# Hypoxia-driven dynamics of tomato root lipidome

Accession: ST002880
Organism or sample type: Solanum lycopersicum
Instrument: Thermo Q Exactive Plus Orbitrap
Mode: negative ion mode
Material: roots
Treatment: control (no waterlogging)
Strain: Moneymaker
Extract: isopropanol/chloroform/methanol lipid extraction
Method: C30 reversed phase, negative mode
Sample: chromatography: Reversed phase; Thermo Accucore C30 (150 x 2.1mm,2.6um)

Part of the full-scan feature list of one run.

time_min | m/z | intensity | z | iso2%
24.07 | 332.8268 | 7.6e4 | - | -
24.07 | 343.8525 | 7.4e4 | - | -
24.07 | 299.9192 | 6.7e4 | - | -
24.07 | 322.7978 | 5.4e4 | - | -
24.07 | 271.0160 | 5.1e4 | - | -
24.09 | 340.8597 | 9.1e4 | - | -
24.09 | 882.6591 | 6.6e4 | - | -
24.12 | 162.8924 | 1.8e5 | - | -
24.12 | 248.9603 | 1.8e5 | - | -
24.12 | 160.8916 | 1.5e5 | - | -
24.12 | 164.8945 | 7.0e4 | - | -
24.12 | 288.8651 | 5.8e4 | - | -
24.12 | 313.0788 | 5.7e4 | - | -
24.12 | 160.9344 | 5.4e4 | - | -
24.12 | 814.6343 | 5.4e4 | - | -
24.12 | 239.0597 | 5.3e4 | - | -
24.15 | 928.7016 | 3.5e5 | 1 | 16
24.15 | 754.6570 | 2.1e5 | 1 | 11
24.15 | 112.9447 | 1.8e5 | - | -
24.15 | 822.6444 | 6.4e4 | - | -
24.15 | 868.6352 | 5.9e4 | 1 | -
24.15 | 966.7525 | 5.8e4 | - | -
24.15 | 165.0399 | 5.5e4 | - | -
24.15 | 112.9729 | 5.1e4 | - | -
24.20 | 763.6035 | 5.0e4 | - | -
24.25 | 912.7149 | 6.8e4 | - | -
24.28 | 983.7325 | 1.1e5 | 1 | -
24.31 | 840.6478 | 2.8e5 | 1 | -
24.32 | 127.0386 | 6.1e4 | - | -
24.36 | 991.7457 | 1.3e5 | 1 | 23
24.38 | 726.6622 | 3.2e5 | 1 | 17
24.38 | 134.8934 | 3.1e5 | - | -
24.38 | 176.9124 | 1.1e5 | - | -
24.38 | 112.9975 | 7.5e4 | - | -
24.41 | 113.9249 | 5.5e5 | - | -
24.41 | 383.2594 | 5.3e5 | - | -
24.41 | 852.6483 | 2.5e5 | 1 | 18
24.41 | 134.9205 | 1.1e5 | - | -
24.41 | 794.6500 | 6.8e4 | - | -
24.41 | 146.9379 | 5.7e4 | - | -
24.41 | 186.8873 | 5.6e4 | - | -
24.44 | 101.9323 | 4.5e5 | - | -
24.44 | 160.9728 | 4.2e5 | - | -
24.44 | 112.9801 | 2.4e5 | - | -
24.44 | 160.9174 | 2.2e5 | - | -
24.44 | 219.8783 | 2.1e5 | - | -
24.44 | 221.8784 | 1.5e5 | - | -
24.44 | 156.8938 | 1.3e5 | - | -
24.44 | 218.8775 | 1.2e5 | - | -
24.44 | 157.9000 | 1.1e5 | - | -
24.44 | 145.9257 | 9.2e4 | - | -
24.44 | 299.9193 | 9.2e4 | - | -
24.44 | 115.9150 | 8.9e4 | - | -
24.44 | 333.8560 | 8.6e4 | - | -
24.44 | 161.8930 | 8.1e4 | - | -
24.44 | 146.9265 | 8.0e4 | - | -
24.44 | 115.8787 | 7.2e4 | - | -
24.44 | 335.8562 | 5.8e4 | - | -
24.44 | 100.9447 | 5.3e4 | - | -
24.46 | 114.9327 | 4.9e5 | - | -
24.46 | 258.9008 | 4.5e5 | - | -
24.46 | 222.8778 | 2.9e5 | - | -
24.46 | 220.8771 | 2.9e5 | - | -
24.46 | 200.8583 | 2.8e5 | - | -
24.46 | 130.9277 | 2.0e5 | - | -
24.46 | 112.9451 | 1.9e5 | - | -
24.46 | 216.8792 | 1.9e5 | - | -
24.46 | 190.8877 | 1.6e5 | - | -
24.46 | 224.8799 | 1.4e5 | - | -
24.46 | 336.8557 | 1.3e5 | - | -
24.46 | 187.8881 | 1.2e5 | - | -
24.46 | 160.8917 | 1.2e5 | - | -
24.46 | 334.8549 | 1.0e5 | - | -
24.46 | 188.8871 | 1.0e5 | - | -
24.46 | 259.9008 | 1.0e5 | - | -
24.46 | 210.9159 | 1.0e5 | - | -
24.46 | 184.8890 | 9.8e4 | - | -
24.46 | 330.8572 | 8.7e4 | - | -
24.46 | 199.8504 | 8.5e4 | - | -
24.46 | 196.8783 | 7.5e4 | - | -
24.46 | 193.0274 | 7.5e4 | - | -
24.46 | 119.9230 | 7.4e4 | - | -
24.46 | 236.9299 | 7.0e4 | - | -
24.46 | 101.9400 | 6.9e4 | - | -
24.46 | 189.8882 | 6.8e4 | - | -
24.46 | 332.8554 | 5.8e4 | - | -
24.46 | 214.8510 | 5.7e4 | - | -
24.46 | 201.8584 | 5.4e4 | - | -
24.46 | 177.8837 | 5.4e4 | - | -
24.46 | 911.6838 | 5.3e4 | 1 | -
24.46 | 338.8577 | 5.2e4 | - | -
24.49 | 134.8934 | 5.5e5 | - | -
24.49 | 146.9225 | 4.4e5 | - | -
24.49 | 643.1788 | 2.5e5 | - | -
24.49 | 145.9301 | 2.4e5 | - | -
24.49 | 738.6622 | 1.4e5 | - | -
24.49 | 916.7018 | 1.3e5 | 1 | -
24.49 | 128.9273 | 1.1e5 | - | -
24.49 | 115.9236 | 9.8e4 | - | -
24.49 | 209.8493 | 7.6e4 | - | -
